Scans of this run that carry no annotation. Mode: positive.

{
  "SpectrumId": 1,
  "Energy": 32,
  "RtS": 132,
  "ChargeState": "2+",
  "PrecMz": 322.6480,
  "peaks": [[70.0289, 23], [72.0809, 42], [84.0809, 21], [127.0504, 31], [129.1024, 82], [226.1188, 100], [239.1508, 13], [240.1343, 28], [372.1891, 12], [373.1723, 37]]
}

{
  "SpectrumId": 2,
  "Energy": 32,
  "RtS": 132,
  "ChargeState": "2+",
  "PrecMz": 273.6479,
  "peaks": [[72.0809, 30], [84.0810, 9], [129.1024, 100], [130.1049, 4], [157.0981, 9], [239.1506, 13], [240.1337, 12], [372.1887, 12], [373.1735, 13], [390.2000, 5]]
}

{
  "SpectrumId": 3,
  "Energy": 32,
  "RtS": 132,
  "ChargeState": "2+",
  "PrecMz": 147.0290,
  "peaks": [[56.9426, 34], [74.9529, 62], [84.0444, 32], [84.0809, 78], [90.9477, 94], [118.9424, 100], [119.0490, 52], [129.0182, 30], [130.0872, 43], [136.9532, 45]]
}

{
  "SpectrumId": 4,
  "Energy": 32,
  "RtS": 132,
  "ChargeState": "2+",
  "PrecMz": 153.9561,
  "peaks": [[55.9348, 20], [72.9375, 14], [89.9400, 11], [90.9478, 25], [102.9485, 14], [107.9507, 24], [117.9342, 19], [125.9618, 16], [135.9456, 100], [153.9561, 32]]
}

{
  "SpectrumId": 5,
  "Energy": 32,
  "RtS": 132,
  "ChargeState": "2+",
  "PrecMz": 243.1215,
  "peaks": [[72.0807, 7], [86.0966, 26], [104.1071, 100], [110.0717, 12], [184.9110, 4], [197.0952, 7], [208.0744, 6], [225.0969, 25], [229.0042, 12], [372.1526, 13]]
}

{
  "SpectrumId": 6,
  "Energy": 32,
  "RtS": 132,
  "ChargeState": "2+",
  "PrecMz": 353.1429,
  "peaks": [[70.0289, 89], [84.0809, 49], [295.1208, 41], [324.1601, 41], [334.1354, 68], [343.1347, 100], [343.6413, 46], [344.1165, 74], [353.1415, 71], [683.2869, 95]]
}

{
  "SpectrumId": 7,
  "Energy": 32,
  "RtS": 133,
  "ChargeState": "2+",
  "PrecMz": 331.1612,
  "peaks": [[70.0289, 42], [72.0809, 61], [129.1023, 100], [145.0610, 23], [173.0551, 23], [226.1188, 45], [239.1494, 24], [240.1338, 29], [262.1410, 23], [373.1718, 32]]
}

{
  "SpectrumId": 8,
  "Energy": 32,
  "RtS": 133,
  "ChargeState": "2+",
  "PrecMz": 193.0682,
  "peaks": [[56.0497, 25], [84.9597, 16], [88.0217, 17], [128.9866, 13], [129.0186, 30], [136.0620, 100], [139.0032, 15], [146.9969, 15], [164.9828, 13], [170.0655, 58]]
}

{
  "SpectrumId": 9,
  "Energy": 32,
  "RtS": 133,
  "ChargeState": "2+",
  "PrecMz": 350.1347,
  "peaks": [[226.1025, 35], [226.5964, 20], [235.1093, 14], [247.1064, 14], [283.6163, 45], [284.1106, 40], [292.6214, 65], [293.1229, 14], [341.6216, 20], [350.1352, 100]]
}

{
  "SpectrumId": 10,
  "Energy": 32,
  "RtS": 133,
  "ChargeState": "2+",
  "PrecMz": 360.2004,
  "peaks": [[84.0809, 100], [86.0965, 38], [106.0498, 17], [110.0715, 8], [129.1023, 70], [226.1189, 14], [244.1290, 11], [351.6891, 22], [360.2023, 45], [373.1719, 9]]
}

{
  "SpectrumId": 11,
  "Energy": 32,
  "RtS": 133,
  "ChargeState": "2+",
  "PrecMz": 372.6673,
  "peaks": [[70.0652, 8], [83.0605, 12], [84.0808, 18], [116.0709, 6], [128.0822, 6], [129.1024, 100], [222.1239, 10], [239.1503, 24], [240.1342, 40], [272.1248, 6]]
}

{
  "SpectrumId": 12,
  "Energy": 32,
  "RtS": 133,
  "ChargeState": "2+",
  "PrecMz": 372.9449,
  "peaks": [[70.0653, 8], [83.0605, 10], [84.0809, 20], [120.0810, 6], [128.0823, 5], [129.1024, 100], [222.1243, 10], [223.1074, 5], [239.1505, 18], [240.1341, 39]]
}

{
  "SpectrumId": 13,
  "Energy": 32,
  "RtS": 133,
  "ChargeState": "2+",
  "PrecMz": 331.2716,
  "peaks": [[70.0289, 45], [72.0809, 63], [84.0810, 21], [129.1024, 100], [145.0608, 21], [226.1188, 39], [239.1510, 22], [240.1339, 26], [262.1394, 23], [373.1718, 32]]
}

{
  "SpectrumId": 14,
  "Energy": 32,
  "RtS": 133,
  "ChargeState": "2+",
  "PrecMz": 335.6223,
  "peaks": [[70.0290, 74], [72.0810, 23], [84.0442, 19], [84.0809, 61], [127.0506, 31], [129.1030, 33], [218.1401, 18], [278.6150, 25], [300.6072, 100], [301.1110, 21]]
}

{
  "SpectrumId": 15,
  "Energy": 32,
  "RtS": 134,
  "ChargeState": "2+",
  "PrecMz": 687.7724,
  "peaks": [[129.1030, 24], [239.1510, 12], [240.1344, 14], [262.1382, 11], [297.0742, 12], [338.1039, 10], [427.1173, 17], [453.1117, 9], [661.3160, 100], [662.3128, 23]]
}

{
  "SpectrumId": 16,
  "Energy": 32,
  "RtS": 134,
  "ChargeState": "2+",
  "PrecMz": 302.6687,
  "peaks": [[84.0809, 9], [86.0965, 100], [110.0714, 8], [129.1022, 38], [130.0505, 8], [216.1345, 14], [258.1088, 12], [284.0526, 11], [345.1754, 14], [491.2477, 33]]
}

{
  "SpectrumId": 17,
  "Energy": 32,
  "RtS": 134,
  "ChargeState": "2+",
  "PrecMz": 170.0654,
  "peaks": [[67.1892, 25], [88.0217, 27], [124.0763, 37], [124.1129, 34], [128.0717, 30], [129.9842, 28], [136.0614, 100], [152.0716, 32], [157.0191, 28], [282.9955, 23]]
}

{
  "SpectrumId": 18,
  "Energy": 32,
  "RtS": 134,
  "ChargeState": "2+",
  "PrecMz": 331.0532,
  "peaks": [[70.0290, 42], [72.0809, 62], [84.0808, 22], [129.1024, 100], [145.0605, 21], [226.1187, 38], [239.1512, 22], [240.1347, 28], [262.1400, 24], [373.1713, 31]]
}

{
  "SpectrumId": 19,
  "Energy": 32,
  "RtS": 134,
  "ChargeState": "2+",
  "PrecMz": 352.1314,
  "peaks": [[84.0805, 41], [129.1034, 22], [228.0986, 41], [285.1187, 27], [285.6122, 52], [286.1076, 36], [294.1236, 31], [294.6200, 45], [343.6197, 22], [352.1307, 100]]
}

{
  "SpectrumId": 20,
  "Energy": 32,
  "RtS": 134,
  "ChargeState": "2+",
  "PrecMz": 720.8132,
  "peaks": [[110.0718, 22], [129.1026, 25], [133.0599, 13], [195.0890, 11], [302.8072, 11], [441.8112, 10], [686.2126, 17], [703.2166, 16], [705.2499, 14], [720.8158, 100]]
}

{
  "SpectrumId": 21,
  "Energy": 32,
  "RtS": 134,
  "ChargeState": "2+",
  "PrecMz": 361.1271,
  "peaks": [[60.0446, 18], [70.0291, 26], [84.0447, 16], [84.0809, 100], [86.0962, 24], [88.0396, 29], [106.0500, 28], [110.0714, 35], [129.1025, 75], [226.1209, 15]]
}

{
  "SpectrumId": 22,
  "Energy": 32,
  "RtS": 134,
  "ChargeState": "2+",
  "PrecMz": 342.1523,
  "peaks": [[72.0808, 37], [84.0811, 16], [101.0707, 16], [129.1025, 42], [239.1521, 13], [240.1335, 23], [262.1406, 17], [342.1516, 100], [373.1757, 13], [661.3189, 29]]
}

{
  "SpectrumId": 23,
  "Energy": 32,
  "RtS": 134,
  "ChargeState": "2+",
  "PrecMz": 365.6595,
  "peaks": [[70.0290, 24], [70.0653, 100], [87.0554, 57], [88.0396, 31], [116.0707, 73], [185.0562, 25], [272.1365, 11], [386.2128, 14], [501.2386, 38], [616.2576, 14]]
}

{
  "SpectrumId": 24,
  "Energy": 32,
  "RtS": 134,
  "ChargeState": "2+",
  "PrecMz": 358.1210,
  "peaks": [[70.0288, 33], [72.0809, 32], [84.0809, 55], [129.1025, 35], [234.0870, 23], [291.6022, 46], [300.6075, 83], [349.1147, 44], [349.6103, 31], [358.1216, 100]]
}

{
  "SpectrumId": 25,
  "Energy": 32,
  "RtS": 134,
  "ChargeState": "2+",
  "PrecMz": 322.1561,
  "peaks": [[70.0289, 20], [72.0808, 36], [84.0808, 18], [127.0504, 30], [129.1023, 75], [226.1186, 100], [239.1502, 12], [240.1339, 28], [372.1878, 14], [373.1716, 37]]
}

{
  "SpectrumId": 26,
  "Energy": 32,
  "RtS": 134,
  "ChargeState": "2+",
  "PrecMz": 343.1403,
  "peaks": [[70.0288, 23], [72.0809, 46], [84.0810, 21], [129.1025, 28], [289.1368, 26], [298.1425, 47], [334.1353, 96], [334.6343, 34], [343.1425, 100], [662.3199, 25]]
}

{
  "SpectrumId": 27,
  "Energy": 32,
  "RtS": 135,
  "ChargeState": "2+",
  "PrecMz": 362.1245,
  "peaks": [[70.0289, 100], [72.0809, 21], [84.0809, 27], [226.1194, 16], [317.1256, 21], [321.1128, 17], [330.1177, 53], [330.6170, 17], [344.1159, 48], [353.1185, 28]]
}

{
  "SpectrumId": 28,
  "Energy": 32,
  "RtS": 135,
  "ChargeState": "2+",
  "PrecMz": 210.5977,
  "peaks": [[56.0500, 23], [58.0652, 11], [74.0603, 35], [84.0447, 33], [110.0718, 47], [136.0746, 10], [156.0771, 100], [228.9983, 25], [301.1277, 15], [319.1395, 17]]
}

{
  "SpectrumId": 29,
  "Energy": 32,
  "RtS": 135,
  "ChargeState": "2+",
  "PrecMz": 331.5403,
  "peaks": [[70.0289, 38], [72.0809, 59], [84.0809, 23], [129.1024, 100], [145.0607, 18], [226.1183, 35], [239.1508, 19], [240.1335, 29], [262.1392, 19], [373.1717, 28]]
}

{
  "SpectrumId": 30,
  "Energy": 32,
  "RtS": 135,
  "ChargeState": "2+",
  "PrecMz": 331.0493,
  "peaks": [[70.0289, 45], [72.0809, 65], [84.0808, 25], [129.1023, 100], [145.0615, 21], [173.0564, 20], [226.1192, 40], [240.1351, 30], [262.1391, 21], [373.1752, 35]]
}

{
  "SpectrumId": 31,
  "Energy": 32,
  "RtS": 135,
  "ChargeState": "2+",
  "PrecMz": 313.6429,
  "peaks": [[72.0809, 27], [84.0809, 21], [91.0544, 13], [99.0557, 10], [127.0503, 34], [129.1024, 65], [226.1186, 100], [240.1340, 27], [299.0611, 19], [373.1719, 33]]
}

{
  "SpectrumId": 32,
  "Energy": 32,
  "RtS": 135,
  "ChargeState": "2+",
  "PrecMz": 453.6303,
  "peaks": [[84.0809, 77], [110.0713, 40], [210.1224, 48], [293.1916, 36], [300.6073, 90], [313.6263, 35], [321.1917, 100], [335.6221, 68], [358.1262, 46], [519.5829, 38]]
}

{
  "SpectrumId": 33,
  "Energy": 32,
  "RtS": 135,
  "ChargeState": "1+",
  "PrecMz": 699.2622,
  "peaks": [[100.9365, 10], [256.0962, 17], [349.0805, 21], [548.2284, 24], [566.2190, 15], [574.2308, 13], [591.2654, 19], [620.2354, 22], [681.2599, 51], [699.2629, 100]]
}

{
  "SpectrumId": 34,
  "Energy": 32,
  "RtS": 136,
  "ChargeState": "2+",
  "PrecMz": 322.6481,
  "peaks": [[70.0289, 22], [72.0809, 36], [84.0808, 20], [127.0504, 29], [129.1024, 80], [226.1187, 100], [239.1500, 12], [240.1344, 26], [372.1876, 13], [373.1722, 38]]
}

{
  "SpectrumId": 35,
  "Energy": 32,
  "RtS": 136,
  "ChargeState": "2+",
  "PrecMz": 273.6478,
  "peaks": [[72.0808, 29], [84.0808, 9], [129.1024, 100], [130.1060, 5], [157.0974, 10], [239.1501, 12], [240.1339, 12], [372.1868, 12], [373.1728, 14], [390.1978, 5]]
}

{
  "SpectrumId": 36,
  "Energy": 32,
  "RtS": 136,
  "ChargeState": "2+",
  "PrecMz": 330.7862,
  "peaks": [[70.0289, 40], [72.0809, 61], [84.0807, 24], [129.1023, 100], [145.0610, 19], [226.1191, 40], [239.1508, 21], [240.1340, 31], [262.1393, 25], [373.1715, 31]]
}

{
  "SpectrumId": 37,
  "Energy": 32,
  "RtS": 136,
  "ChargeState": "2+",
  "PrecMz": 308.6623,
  "peaks": [[70.0289, 100], [70.0652, 54], [72.0807, 12], [84.0442, 16], [101.0712, 12], [116.0705, 25], [129.1023, 42], [218.8690, 12], [262.1389, 12], [546.2818, 16]]
}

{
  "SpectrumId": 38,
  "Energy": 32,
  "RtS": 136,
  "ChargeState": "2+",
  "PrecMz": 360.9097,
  "peaks": [[56.0499, 11], [60.0446, 13], [70.0290, 26], [84.0443, 14], [84.0808, 100], [86.0967, 21], [88.0392, 25], [106.0499, 22], [110.0715, 36], [129.1024, 70]]
}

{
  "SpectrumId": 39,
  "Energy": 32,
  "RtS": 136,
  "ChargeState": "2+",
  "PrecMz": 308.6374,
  "peaks": [[70.0289, 100], [70.0651, 54], [84.0441, 11], [116.0708, 25], [129.1025, 34], [218.8678, 11], [262.1408, 12], [387.1615, 11], [501.2123, 10], [546.2888, 12]]
}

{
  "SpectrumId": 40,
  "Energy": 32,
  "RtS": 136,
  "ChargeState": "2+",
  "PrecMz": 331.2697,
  "peaks": [[70.0288, 39], [72.0808, 62], [84.0809, 24], [129.1026, 100], [226.1185, 42], [239.1508, 23], [240.1332, 29], [262.1387, 24], [372.1888, 23], [373.1725, 36]]
}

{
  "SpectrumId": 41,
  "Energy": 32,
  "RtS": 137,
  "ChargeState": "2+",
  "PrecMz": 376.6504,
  "peaks": [[84.0452, 9], [84.0811, 8], [252.0595, 13], [310.0826, 6], [328.1254, 12], [332.0959, 6], [346.0981, 8], [376.6515, 100], [386.2094, 7], [501.2382, 12]]
}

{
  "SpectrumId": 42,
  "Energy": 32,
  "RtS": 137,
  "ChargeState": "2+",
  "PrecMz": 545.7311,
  "peaks": [[84.0445, 18], [84.0809, 30], [101.0711, 33], [110.0714, 35], [129.1024, 79], [239.1506, 18], [240.1346, 21], [262.1395, 20], [472.2046, 16], [545.7326, 100]]
}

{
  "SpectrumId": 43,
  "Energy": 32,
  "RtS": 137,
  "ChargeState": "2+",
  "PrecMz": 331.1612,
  "peaks": [[70.0289, 44], [72.0809, 64], [84.0808, 29], [129.1025, 100], [145.0610, 22], [226.1187, 43], [239.1498, 26], [240.1348, 27], [262.1400, 28], [373.1724, 37]]
}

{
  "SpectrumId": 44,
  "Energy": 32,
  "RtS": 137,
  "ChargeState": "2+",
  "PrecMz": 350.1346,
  "peaks": [[84.0809, 14], [226.1025, 34], [226.5972, 16], [247.1071, 13], [283.6156, 48], [284.1094, 37], [292.6212, 62], [293.1221, 13], [341.6217, 15], [350.1348, 100]]
}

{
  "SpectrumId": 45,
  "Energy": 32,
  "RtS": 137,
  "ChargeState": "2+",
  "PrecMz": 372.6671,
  "peaks": [[70.0653, 69], [87.0554, 29], [88.0394, 24], [116.0706, 51], [129.1023, 100], [216.0977, 20], [239.1506, 26], [240.1343, 39], [355.6407, 26], [501.2430, 31]]
}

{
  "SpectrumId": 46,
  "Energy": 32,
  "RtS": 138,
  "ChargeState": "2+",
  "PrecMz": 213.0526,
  "peaks": [[70.0652, 72], [84.0444, 100], [102.0553, 19], [116.0712, 28], [130.0507, 24], [144.9977, 94], [183.9130, 34], [185.0286, 63], [194.9420, 27], [269.0439, 33]]
}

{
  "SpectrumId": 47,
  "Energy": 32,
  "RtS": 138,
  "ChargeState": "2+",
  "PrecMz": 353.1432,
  "peaks": [[70.0283, 48], [84.0445, 100], [84.0810, 52], [110.0715, 40], [129.1028, 50], [226.1167, 31], [330.1266, 34], [343.1401, 56], [344.1182, 36], [683.3088, 52]]
}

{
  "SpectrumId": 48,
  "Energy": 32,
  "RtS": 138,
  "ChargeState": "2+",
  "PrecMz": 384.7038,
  "peaks": [[84.0442, 34], [84.0811, 20], [110.0715, 100], [129.1024, 29], [130.0506, 27], [147.0762, 31], [155.0930, 18], [254.1244, 25], [366.6219, 18], [375.6259, 36]]
}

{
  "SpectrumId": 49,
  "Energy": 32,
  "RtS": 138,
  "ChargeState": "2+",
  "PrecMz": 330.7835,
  "peaks": [[70.0288, 38], [72.0809, 60], [84.0807, 24], [129.1024, 100], [145.0601, 23], [226.1185, 44], [239.1499, 20], [240.1327, 26], [262.1413, 25], [373.1685, 35]]
}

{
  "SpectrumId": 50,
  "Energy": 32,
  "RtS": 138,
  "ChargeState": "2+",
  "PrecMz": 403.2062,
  "peaks": [[74.0605, 67], [84.0444, 100], [84.0811, 31], [101.0716, 29], [119.0816, 34], [129.1030, 39], [130.0509, 66], [147.0771, 80], [403.2008, 37], [576.2924, 37]]
}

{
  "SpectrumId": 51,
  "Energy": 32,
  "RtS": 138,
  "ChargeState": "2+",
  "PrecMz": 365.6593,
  "peaks": [[70.0289, 26], [70.0652, 100], [84.0443, 25], [87.0554, 62], [88.0396, 30], [116.0707, 70], [185.0559, 31], [386.2134, 15], [501.2419, 44], [616.2603, 16]]
}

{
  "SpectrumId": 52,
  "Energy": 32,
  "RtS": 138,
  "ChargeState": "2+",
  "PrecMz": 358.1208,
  "peaks": [[70.0288, 34], [70.0650, 27], [84.0444, 97], [84.0810, 69], [110.0715, 57], [129.1022, 47], [291.6021, 35], [300.6079, 60], [349.1163, 32], [358.1198, 100]]
}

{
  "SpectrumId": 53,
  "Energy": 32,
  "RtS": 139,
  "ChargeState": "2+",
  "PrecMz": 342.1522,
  "peaks": [[72.0807, 30], [84.0448, 32], [104.1074, 74], [110.0721, 72], [129.1018, 35], [156.0771, 33], [184.0753, 18], [311.1396, 39], [320.1458, 100], [320.6499, 26]]
}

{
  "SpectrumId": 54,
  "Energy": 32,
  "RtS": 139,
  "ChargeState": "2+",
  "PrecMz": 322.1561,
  "peaks": [[70.0288, 18], [72.0809, 35], [84.0810, 21], [127.0507, 24], [129.1023, 74], [226.1184, 100], [239.1502, 13], [240.1333, 29], [372.1869, 14], [373.1710, 44]]
}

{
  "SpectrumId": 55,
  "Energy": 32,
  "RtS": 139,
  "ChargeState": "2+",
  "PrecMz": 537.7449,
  "peaks": [[84.0443, 46], [84.0806, 36], [101.0712, 43], [110.0712, 25], [129.1024, 100], [181.0609, 26], [186.1236, 33], [445.2441, 41], [528.7388, 94], [529.2376, 41]]
}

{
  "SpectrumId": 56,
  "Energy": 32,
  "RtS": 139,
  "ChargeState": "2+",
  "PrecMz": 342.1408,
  "peaks": [[84.0442, 27], [102.0544, 17], [104.1070, 94], [110.0720, 85], [125.0003, 18], [129.1014, 24], [156.0753, 32], [311.1416, 56], [320.1460, 100], [320.6479, 23]]
}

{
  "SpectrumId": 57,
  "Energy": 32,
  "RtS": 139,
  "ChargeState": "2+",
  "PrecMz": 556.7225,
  "peaks": [[84.0447, 4], [84.0807, 8], [110.0715, 15], [129.1025, 9], [483.1962, 13], [483.6924, 5], [492.2081, 6], [547.7115, 6], [548.2137, 4], [556.7217, 100]]
}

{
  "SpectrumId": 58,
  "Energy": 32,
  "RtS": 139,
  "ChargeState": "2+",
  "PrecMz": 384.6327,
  "peaks": [[70.0652, 37], [84.0445, 76], [84.0808, 30], [110.0715, 100], [130.0508, 32], [254.1259, 50], [366.6228, 33], [375.6277, 94], [376.1263, 41], [384.6343, 54]]
}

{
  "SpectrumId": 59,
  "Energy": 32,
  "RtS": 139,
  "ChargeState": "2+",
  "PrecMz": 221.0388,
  "peaks": [[84.0445, 100], [84.9598, 43], [104.1069, 45], [115.0065, 15], [161.0132, 23], [179.0233, 22], [189.0083, 27], [207.0165, 31], [284.0337, 19], [286.0499, 21]]
}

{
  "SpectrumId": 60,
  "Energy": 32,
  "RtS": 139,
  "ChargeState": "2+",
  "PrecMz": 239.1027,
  "peaks": [[84.0807, 1], [91.0541, 2], [119.0497, 4], [121.0647, 2], [131.1176, 3], [136.0759, 100], [147.0446, 2], [180.0665, 2], [222.0769, 5], [225.0460, 3]]
}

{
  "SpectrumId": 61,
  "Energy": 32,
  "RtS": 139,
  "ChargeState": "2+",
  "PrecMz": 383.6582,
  "peaks": [[70.0652, 7], [72.0810, 11], [84.0443, 20], [84.0810, 12], [110.0712, 7], [129.1026, 10], [136.0767, 11], [335.1340, 13], [375.1433, 6], [383.6574, 100]]
}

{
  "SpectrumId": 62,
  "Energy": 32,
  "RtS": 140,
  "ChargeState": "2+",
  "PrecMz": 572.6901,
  "peaks": [[84.0807, 32], [110.0713, 34], [129.1025, 40], [276.1550, 20], [421.1211, 22], [499.1680, 32], [520.6865, 82], [521.1855, 35], [563.6827, 28], [572.6913, 100]]
}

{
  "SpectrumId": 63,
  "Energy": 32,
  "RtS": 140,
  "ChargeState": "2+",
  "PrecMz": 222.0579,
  "peaks": [[84.0446, 11], [147.0768, 3], [157.9661, 3], [175.9767, 4], [207.0320, 7], [213.0535, 4], [225.0429, 100], [227.0220, 11], [251.0315, 3], [269.0451, 5]]
}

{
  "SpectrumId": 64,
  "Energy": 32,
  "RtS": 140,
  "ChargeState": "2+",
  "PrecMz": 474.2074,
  "peaks": [[70.0654, 23], [88.0394, 51], [129.1022, 65], [133.0608, 100], [186.1250, 22], [227.0645, 28], [244.0925, 50], [445.2421, 50], [474.2141, 21], [704.3250, 55]]
}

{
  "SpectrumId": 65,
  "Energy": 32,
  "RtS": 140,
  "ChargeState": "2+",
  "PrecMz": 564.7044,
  "peaks": [[84.0803, 7], [110.0711, 13], [249.5960, 12], [378.1486, 8], [378.6440, 7], [491.1758, 25], [491.6790, 12], [500.1818, 9], [555.6974, 10], [564.7041, 100]]
}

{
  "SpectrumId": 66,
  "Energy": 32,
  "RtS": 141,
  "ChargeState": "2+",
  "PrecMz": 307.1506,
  "peaks": [[60.0445, 25], [70.0655, 23], [84.0446, 24], [86.0964, 100], [110.0714, 24], [130.0516, 17], [208.0712, 17], [225.0975, 41], [354.1361, 15], [500.2082, 23]]
}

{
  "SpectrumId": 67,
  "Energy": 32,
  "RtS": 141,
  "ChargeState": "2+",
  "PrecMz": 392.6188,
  "peaks": [[70.0652, 100], [87.0555, 51], [116.0709, 67], [196.0617, 49], [254.1252, 79], [308.0453, 43], [335.0887, 50], [383.1364, 55], [383.6219, 60], [392.6208, 77]]
}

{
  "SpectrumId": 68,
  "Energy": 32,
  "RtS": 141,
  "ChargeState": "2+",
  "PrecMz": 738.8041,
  "peaks": [[110.0710, 14], [129.1018, 10], [130.0506, 5], [147.0760, 9], [195.0884, 6], [276.1562, 6], [472.2046, 8], [545.7319, 100], [546.2335, 27], [1090.4471, 8]]
}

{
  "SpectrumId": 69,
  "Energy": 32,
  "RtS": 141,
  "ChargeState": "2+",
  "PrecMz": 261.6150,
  "peaks": [[70.0288, 24], [70.0652, 100], [84.0445, 40], [87.0552, 26], [88.0395, 50], [116.0706, 47], [129.1027, 25], [218.0677, 24], [226.7425, 29], [254.1241, 40]]
}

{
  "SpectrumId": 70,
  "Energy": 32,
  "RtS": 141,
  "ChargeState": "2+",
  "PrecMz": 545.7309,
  "peaks": [[84.0445, 11], [84.0808, 17], [101.0710, 8], [110.0715, 39], [129.1023, 19], [195.0882, 12], [276.1558, 9], [472.2064, 18], [472.7047, 8], [545.7316, 100]]
}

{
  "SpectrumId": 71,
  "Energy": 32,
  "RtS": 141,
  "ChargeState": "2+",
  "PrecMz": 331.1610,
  "peaks": [[70.0289, 34], [72.0810, 56], [84.0806, 22], [129.1024, 100], [145.0605, 21], [226.1185, 41], [239.1502, 20], [240.1343, 28], [262.1404, 21], [373.1713, 33]]
}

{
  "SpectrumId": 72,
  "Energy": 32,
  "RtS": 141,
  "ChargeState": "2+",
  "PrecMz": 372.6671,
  "peaks": [[70.0653, 100], [87.0554, 40], [88.0395, 27], [102.0555, 14], [116.0707, 70], [216.0970, 22], [326.1234, 14], [355.6396, 27], [386.2140, 16], [501.2427, 38]]
}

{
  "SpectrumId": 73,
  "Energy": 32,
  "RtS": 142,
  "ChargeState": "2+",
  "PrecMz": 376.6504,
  "peaks": [[70.0652, 7], [84.0442, 7], [252.0580, 14], [255.1082, 4], [319.6257, 7], [328.1230, 13], [368.1373, 12], [376.6506, 100], [386.2235, 9], [501.2414, 15]]
}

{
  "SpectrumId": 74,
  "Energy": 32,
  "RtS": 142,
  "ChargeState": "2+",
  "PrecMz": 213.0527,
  "peaks": [[70.0650, 33], [84.0445, 100], [88.0760, 22], [102.0555, 26], [110.0719, 20], [130.0504, 22], [144.9988, 20], [159.0143, 15], [183.9117, 46], [269.0439, 30]]
}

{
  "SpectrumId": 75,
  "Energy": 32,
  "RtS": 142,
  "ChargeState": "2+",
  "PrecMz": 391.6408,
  "peaks": [[70.0651, 43], [149.0234, 60], [254.1255, 54], [276.5940, 23], [299.0636, 29], [334.1092, 18], [343.1120, 20], [382.6359, 70], [383.1356, 43], [391.6415, 100]]
}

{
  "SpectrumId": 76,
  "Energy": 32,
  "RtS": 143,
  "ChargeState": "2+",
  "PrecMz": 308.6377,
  "peaks": [[70.0290, 59], [70.0652, 100], [74.0241, 20], [110.0721, 20], [116.0710, 66], [251.6010, 22], [386.1945, 19], [387.1608, 31], [501.2326, 40], [502.2044, 23]]
}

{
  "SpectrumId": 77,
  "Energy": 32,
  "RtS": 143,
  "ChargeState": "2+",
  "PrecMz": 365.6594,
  "peaks": [[70.0290, 26], [70.0653, 100], [87.0554, 63], [88.0394, 21], [116.0707, 75], [185.0559, 25], [255.1077, 12], [386.2049, 11], [501.2418, 36], [616.2644, 14]]
}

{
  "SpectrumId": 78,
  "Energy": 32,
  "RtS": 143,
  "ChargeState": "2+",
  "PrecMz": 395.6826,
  "peaks": [[72.0809, 71], [84.0445, 57], [84.0808, 31], [129.1024, 100], [239.1508, 22], [240.1343, 39], [262.1397, 43], [337.1506, 25], [355.1613, 62], [373.1719, 44]]
}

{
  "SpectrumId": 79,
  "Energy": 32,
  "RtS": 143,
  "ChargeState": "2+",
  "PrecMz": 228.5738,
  "peaks": [[84.0445, 11], [157.5547, 13], [169.5549, 16], [178.5599, 10], [183.9122, 21], [197.5499, 15], [206.0631, 100], [206.5641, 15], [220.0604, 10], [228.5742, 10]]
}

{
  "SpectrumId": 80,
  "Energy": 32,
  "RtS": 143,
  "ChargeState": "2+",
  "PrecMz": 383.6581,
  "peaks": [[70.0652, 7], [72.0808, 7], [112.0871, 3], [116.0702, 3], [335.1324, 12], [375.1408, 4], [381.0986, 3], [383.6581, 100], [386.2136, 5], [744.3182, 5]]
}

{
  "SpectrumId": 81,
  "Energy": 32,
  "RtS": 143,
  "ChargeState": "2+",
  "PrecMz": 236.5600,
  "peaks": [[72.0810, 13], [84.0445, 41], [102.0551, 100], [130.0504, 11], [191.0466, 11], [214.0491, 30], [223.0638, 18], [243.0427, 21], [298.0485, 63], [326.0429, 17]]
}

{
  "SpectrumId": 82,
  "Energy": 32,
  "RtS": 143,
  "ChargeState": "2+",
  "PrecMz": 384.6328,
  "peaks": [[70.0651, 58], [224.0328, 28], [254.1243, 63], [269.0441, 23], [318.6022, 24], [327.1027, 28], [366.6260, 46], [367.1209, 22], [375.6279, 100], [376.1292, 38]]
}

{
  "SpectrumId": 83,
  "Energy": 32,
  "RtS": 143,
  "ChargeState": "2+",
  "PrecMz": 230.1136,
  "peaks": [[82.0652, 25], [84.0444, 49], [110.0602, 100], [128.0704, 29], [156.5871, 82], [165.5926, 22], [175.1194, 52], [207.0651, 43], [286.1494, 34], [304.1615, 27]]
}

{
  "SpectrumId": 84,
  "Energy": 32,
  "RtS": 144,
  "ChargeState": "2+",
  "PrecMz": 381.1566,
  "peaks": [[60.0446, 17], [70.0652, 100], [88.0393, 17], [133.0609, 33], [163.0710, 21], [185.0925, 11], [227.0649, 11], [244.0929, 24], [260.1255, 14], [502.1867, 13]]
}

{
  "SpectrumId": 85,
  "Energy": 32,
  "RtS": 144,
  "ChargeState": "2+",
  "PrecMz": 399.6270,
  "peaks": [[70.0653, 30], [72.0808, 40], [130.0502, 43], [147.0766, 100], [152.0713, 23], [226.1194, 42], [254.1221, 26], [342.6138, 26], [391.1220, 24], [399.6254, 43]]
}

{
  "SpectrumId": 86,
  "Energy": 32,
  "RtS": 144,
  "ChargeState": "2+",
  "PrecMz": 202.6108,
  "peaks": [[84.0808, 7], [112.1122, 54], [129.1388, 100], [130.0831, 8], [139.0888, 7], [148.0926, 5], [157.0761, 40], [171.0949, 10], [179.6083, 5], [189.0008, 4]]
}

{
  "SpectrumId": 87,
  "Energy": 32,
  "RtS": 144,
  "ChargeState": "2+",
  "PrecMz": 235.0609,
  "peaks": [[72.0812, 2], [84.0443, 5], [102.0553, 13], [130.0501, 2], [189.1305, 6], [213.0506, 4], [217.0516, 4], [235.0616, 100], [252.0629, 2], [296.0535, 9]]
}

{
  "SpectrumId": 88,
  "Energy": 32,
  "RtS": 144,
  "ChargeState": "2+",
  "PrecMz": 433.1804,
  "peaks": [[84.0449, 64], [110.0721, 54], [130.0503, 51], [175.1194, 78], [217.0829, 58], [304.1642, 68], [359.6532, 64], [368.6601, 100], [534.2406, 54], [649.2742, 56]]
}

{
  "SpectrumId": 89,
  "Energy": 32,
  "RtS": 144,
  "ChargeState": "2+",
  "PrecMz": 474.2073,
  "peaks": [[70.0653, 23], [88.0393, 46], [129.1023, 69], [133.0609, 100], [186.1240, 25], [227.0662, 31], [244.0927, 63], [445.2411, 54], [456.6925, 22], [704.3201, 58]]
}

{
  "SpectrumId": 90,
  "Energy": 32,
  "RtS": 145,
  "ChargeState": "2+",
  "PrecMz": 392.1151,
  "peaks": [[70.0652, 58], [88.0395, 82], [133.0610, 98], [149.0236, 29], [244.0929, 31], [254.1247, 35], [374.6305, 25], [382.6352, 45], [383.1371, 32], [540.2025, 100]]
}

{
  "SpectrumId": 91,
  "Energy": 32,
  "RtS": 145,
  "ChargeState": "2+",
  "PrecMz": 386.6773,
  "peaks": [[72.0809, 75], [84.0445, 40], [84.0809, 34], [129.1024, 100], [134.0448, 21], [240.1340, 35], [262.1399, 38], [337.1509, 29], [355.1614, 59], [373.1728, 42]]
}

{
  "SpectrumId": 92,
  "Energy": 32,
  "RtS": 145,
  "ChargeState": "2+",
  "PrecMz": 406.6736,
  "peaks": [[72.0808, 28], [84.0445, 38], [84.0807, 16], [102.0551, 32], [129.1025, 40], [240.1333, 16], [355.1613, 25], [397.6675, 100], [398.1688, 37], [406.6729, 91]]
}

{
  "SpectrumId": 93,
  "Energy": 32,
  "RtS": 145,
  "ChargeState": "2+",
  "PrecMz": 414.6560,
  "peaks": [[84.0809, 35], [226.1029, 37], [283.6163, 38], [292.6212, 33], [339.1310, 37], [348.1371, 47], [350.1350, 39], [405.6514, 100], [406.1511, 36], [414.6559, 88]]
}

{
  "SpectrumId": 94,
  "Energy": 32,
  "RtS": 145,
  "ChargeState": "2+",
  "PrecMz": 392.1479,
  "peaks": [[70.0653, 63], [88.0393, 79], [133.0609, 100], [244.0932, 34], [254.1244, 35], [374.6275, 26], [382.6356, 42], [383.1326, 27], [383.6316, 28], [540.2032, 92]]
}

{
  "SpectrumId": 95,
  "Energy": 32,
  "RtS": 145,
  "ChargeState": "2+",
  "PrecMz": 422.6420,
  "peaks": [[70.0289, 42], [84.0445, 49], [84.0808, 56], [129.1023, 36], [347.1194, 37], [362.1258, 36], [404.6321, 71], [413.6372, 100], [414.1391, 35], [422.6420, 40]]
}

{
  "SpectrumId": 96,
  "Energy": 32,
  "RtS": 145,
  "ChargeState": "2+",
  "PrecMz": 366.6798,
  "peaks": [[70.0287, 29], [70.0652, 100], [71.0686, 17], [87.0555, 54], [88.0395, 26], [116.0709, 66], [141.0653, 23], [159.0770, 30], [185.0565, 25], [502.2397, 33]]
}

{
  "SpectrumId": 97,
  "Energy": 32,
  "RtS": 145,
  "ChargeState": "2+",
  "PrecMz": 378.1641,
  "peaks": [[72.0809, 58], [84.0444, 38], [84.0808, 19], [129.1023, 100], [181.0611, 13], [226.1189, 13], [240.1342, 41], [337.1501, 30], [355.1611, 37], [373.1718, 56]]
}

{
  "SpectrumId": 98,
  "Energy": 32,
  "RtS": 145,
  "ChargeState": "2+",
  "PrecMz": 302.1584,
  "peaks": [[84.0445, 58], [102.0550, 19], [116.0707, 47], [173.0918, 80], [175.1198, 17], [181.0622, 18], [227.0671, 16], [258.1501, 100], [258.6517, 22], [280.1625, 18]]
}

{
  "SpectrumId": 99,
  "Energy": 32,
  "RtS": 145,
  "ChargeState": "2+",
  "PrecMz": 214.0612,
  "peaks": [[55.9344, 21], [70.0289, 24], [72.0811, 32], [84.0443, 37], [102.0548, 17], [162.0439, 61], [177.0484, 33], [183.9123, 100], [191.0466, 34], [201.9227, 36]]
}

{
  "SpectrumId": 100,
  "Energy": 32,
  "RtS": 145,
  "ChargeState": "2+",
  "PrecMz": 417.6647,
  "peaks": [[72.0809, 39], [84.0444, 5], [130.0500, 33], [147.0766, 100], [173.0558, 7], [226.1184, 5], [227.1028, 5], [244.1286, 9], [246.1447, 11], [272.1239, 9]]
}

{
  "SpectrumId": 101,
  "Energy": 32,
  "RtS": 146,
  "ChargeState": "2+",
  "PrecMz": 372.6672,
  "peaks": [[70.0653, 100], [87.0554, 34], [88.0394, 28], [102.0551, 13], [116.0707, 70], [129.1015, 17], [216.0984, 18], [326.1253, 14], [355.6409, 23], [501.2422, 30]]
}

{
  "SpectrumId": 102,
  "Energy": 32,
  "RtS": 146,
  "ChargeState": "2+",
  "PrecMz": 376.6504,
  "peaks": [[84.0444, 27], [84.0810, 14], [110.0716, 57], [129.1016, 15], [143.1175, 10], [252.0583, 10], [328.1231, 15], [368.1351, 10], [376.6498, 100], [501.2386, 10]]
}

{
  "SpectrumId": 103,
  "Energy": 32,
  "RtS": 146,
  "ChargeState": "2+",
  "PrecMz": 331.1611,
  "peaks": [[70.0289, 44], [72.0809, 63], [84.0809, 26], [129.1024, 100], [173.0558, 20], [226.1188, 38], [239.1507, 23], [240.1338, 28], [262.1400, 23], [373.1713, 31]]
}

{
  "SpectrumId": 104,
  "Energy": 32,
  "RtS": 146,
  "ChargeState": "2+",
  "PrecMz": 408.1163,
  "peaks": [[70.0652, 40], [84.0444, 71], [84.0809, 37], [88.0394, 47], [102.0548, 34], [129.1022, 43], [133.0604, 48], [389.6535, 31], [398.6680, 100], [399.0985, 59]]
}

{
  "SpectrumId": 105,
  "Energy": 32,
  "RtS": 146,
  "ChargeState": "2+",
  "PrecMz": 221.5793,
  "peaks": [[104.1074, 9], [130.0673, 16], [145.0497, 40], [157.0763, 26], [158.0597, 36], [163.0763, 15], [175.0868, 100], [185.0716, 13], [203.0812, 30], [205.0530, 20]]
}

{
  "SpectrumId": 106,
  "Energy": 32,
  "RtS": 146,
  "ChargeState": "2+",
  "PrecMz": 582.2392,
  "peaks": [[84.0440, 31], [129.1024, 32], [134.0451, 100], [195.0772, 16], [241.0813, 37], [355.1636, 17], [373.1704, 16], [374.1188, 15], [790.3578, 55], [791.3487, 19]]
}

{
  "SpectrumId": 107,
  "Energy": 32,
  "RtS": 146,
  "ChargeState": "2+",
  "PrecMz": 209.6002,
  "peaks": [[72.0808, 100], [84.0443, 81], [130.0501, 83], [139.0494, 25], [149.9612, 34], [162.9666, 19], [183.9125, 19], [192.1033, 20], [227.0213, 51], [229.0008, 58]]
}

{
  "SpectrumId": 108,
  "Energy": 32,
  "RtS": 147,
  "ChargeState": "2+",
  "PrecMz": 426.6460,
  "peaks": [[72.0812, 25], [84.0443, 61], [84.0811, 32], [337.1511, 24], [390.6244, 62], [391.1209, 32], [399.6302, 100], [400.1294, 30], [408.6353, 81], [409.1333, 26]]
}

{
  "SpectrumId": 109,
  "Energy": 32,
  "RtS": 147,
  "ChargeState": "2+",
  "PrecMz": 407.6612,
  "peaks": [[72.0808, 32], [84.0446, 52], [84.0806, 26], [88.0394, 18], [102.0553, 42], [129.1023, 40], [133.0612, 17], [355.1660, 16], [398.1711, 100], [398.6673, 40]]
}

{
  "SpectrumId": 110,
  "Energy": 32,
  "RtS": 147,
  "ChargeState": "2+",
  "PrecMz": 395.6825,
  "peaks": [[72.0808, 66], [84.0445, 54], [84.0811, 29], [129.1024, 100], [134.0441, 24], [240.1338, 36], [262.1401, 38], [337.1498, 23], [355.1618, 59], [373.1714, 46]]
}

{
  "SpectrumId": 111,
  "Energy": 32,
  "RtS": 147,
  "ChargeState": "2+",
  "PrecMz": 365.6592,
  "peaks": [[70.0289, 26], [70.0653, 100], [87.0554, 57], [88.0396, 30], [116.0707, 70], [185.0558, 29], [272.1350, 12], [386.2002, 11], [501.2440, 44], [616.2637, 13]]
}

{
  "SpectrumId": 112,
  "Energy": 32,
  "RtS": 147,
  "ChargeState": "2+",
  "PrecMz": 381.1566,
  "peaks": [[60.0447, 15], [70.0652, 100], [88.0395, 20], [133.0606, 37], [163.0710, 23], [227.0664, 10], [244.0930, 24], [260.1257, 17], [286.1254, 10], [502.1904, 15]]
}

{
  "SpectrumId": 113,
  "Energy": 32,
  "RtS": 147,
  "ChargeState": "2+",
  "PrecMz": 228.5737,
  "peaks": [[84.0445, 12], [102.0549, 10], [157.5548, 13], [169.5550, 20], [183.9124, 19], [197.5497, 14], [206.0631, 100], [206.5642, 14], [220.0600, 11], [228.5741, 11]]
}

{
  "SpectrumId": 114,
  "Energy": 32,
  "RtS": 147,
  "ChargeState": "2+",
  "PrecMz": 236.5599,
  "peaks": [[72.0812, 16], [84.0446, 44], [102.0551, 100], [130.0503, 15], [191.0464, 12], [214.0492, 31], [223.0634, 36], [243.0429, 24], [298.0486, 70], [326.0424, 16]]
}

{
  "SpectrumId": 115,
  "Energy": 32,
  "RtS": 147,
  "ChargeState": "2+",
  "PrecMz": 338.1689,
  "peaks": [[72.0809, 94], [84.0445, 91], [84.0809, 40], [102.0551, 34], [129.1024, 88], [130.0864, 40], [147.1129, 65], [257.1604, 35], [258.1449, 100], [355.1613, 68]]
}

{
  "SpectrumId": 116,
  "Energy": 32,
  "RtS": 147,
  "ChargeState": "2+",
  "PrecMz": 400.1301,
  "peaks": [[70.0653, 11], [72.0809, 16], [147.0767, 20], [333.6119, 11], [334.1068, 11], [342.6157, 33], [355.1644, 11], [371.6194, 12], [391.1230, 14], [400.1292, 100]]
}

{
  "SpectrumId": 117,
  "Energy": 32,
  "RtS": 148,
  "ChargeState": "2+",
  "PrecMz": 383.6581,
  "peaks": [[70.0654, 5], [72.0808, 31], [84.0441, 6], [284.0858, 5], [335.1320, 11], [355.1626, 12], [375.1466, 5], [383.6580, 100], [386.2136, 4], [744.3298, 4]]
}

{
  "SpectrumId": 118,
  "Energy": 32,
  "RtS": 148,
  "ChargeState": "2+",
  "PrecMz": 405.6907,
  "peaks": [[84.0444, 18], [84.0809, 39], [110.0715, 69], [129.1023, 51], [352.6541, 22], [378.1423, 18], [396.6911, 13], [397.1849, 13], [397.6679, 22], [405.6920, 100]]
}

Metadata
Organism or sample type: Homo sapiens
Mass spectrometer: Thermo Q Exactive HF-X Orbitrap
Study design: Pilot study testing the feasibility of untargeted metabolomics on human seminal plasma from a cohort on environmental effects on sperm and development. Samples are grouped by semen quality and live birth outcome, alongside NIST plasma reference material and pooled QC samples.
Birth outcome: Live birth
Material: seminal plasma
Clinical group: normal semen quality
Sample: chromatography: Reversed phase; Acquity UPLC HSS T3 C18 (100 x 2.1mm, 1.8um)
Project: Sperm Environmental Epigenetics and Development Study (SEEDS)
